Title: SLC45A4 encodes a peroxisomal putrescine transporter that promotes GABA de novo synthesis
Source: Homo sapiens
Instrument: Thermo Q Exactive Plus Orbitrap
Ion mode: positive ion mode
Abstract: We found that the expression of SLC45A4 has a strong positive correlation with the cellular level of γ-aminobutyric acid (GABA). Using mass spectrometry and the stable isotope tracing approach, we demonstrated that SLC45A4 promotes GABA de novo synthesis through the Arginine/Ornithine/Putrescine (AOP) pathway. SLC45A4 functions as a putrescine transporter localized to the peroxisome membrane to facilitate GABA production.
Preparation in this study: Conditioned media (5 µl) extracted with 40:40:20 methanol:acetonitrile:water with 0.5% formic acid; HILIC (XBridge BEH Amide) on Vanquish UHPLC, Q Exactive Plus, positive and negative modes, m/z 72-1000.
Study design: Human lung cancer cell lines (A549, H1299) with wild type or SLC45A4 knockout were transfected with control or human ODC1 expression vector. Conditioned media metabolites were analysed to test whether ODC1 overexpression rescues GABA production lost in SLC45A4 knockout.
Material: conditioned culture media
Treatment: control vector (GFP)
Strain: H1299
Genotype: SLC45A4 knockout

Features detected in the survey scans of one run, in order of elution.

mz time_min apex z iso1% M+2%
261.131 15.85 4.7e4 - - -
437.793 15.85 4.6e4 - - -
213.160 15.85 4.5e4 - - -
105.074 15.86 4.1e4 - - -
187.144 15.86 5.7e4 - - -
194.147 15.86 4.8e4 - - -
222.149 15.86 4.3e4 - - -
244.227 15.86 4.1e4 - - -
90.056 15.87 2.0e5 - - -
145.061 15.87 7.6e4 - - -
220.118 15.87 6.7e4 - - -
176.092 15.87 5.2e4 - - -
302.197 15.87 4.8e4 - - -
216.123 15.87 4.7e4 - - -
296.171 15.87 4.3e4 - - -
244.191 15.87 1.7e5 - - -
139.135 15.88 5.3e4 - - -
415.780 15.88 5.0e4 - - -
84.045 15.88 4.7e4 - - -
179.118 15.89 4.3e4 - - -
228.123 15.89 8.7e4 - - -
211.133 15.89 5.4e4 - - -
207.159 15.89 4.6e4 - - -
173.081 15.90 4.2e4 - - -
120.066 15.90 1.2e5 - - -
158.081 15.90 5.9e4 - - -
139.076 15.90 4.7e4 - - -
266.160 15.91 4.9e4 - - -
415.780 15.93 5.0e4 - - -
139.087 15.93 4.4e4 - - -
120.102 15.93 4.3e4 - - -
181.123 15.93 4.7e4 - - -
213.160 15.93 4.3e4 - - -
194.103 15.94 1.7e5 - - -
211.097 15.94 7.9e4 - - -
197.128 15.94 4.8e4 - - -
205.107 15.94 4.7e4 - - -
183.077 15.94 4.3e4 - - -
130.050 15.95 1.1e5 - - -
503.330 15.95 5.8e4 - - -
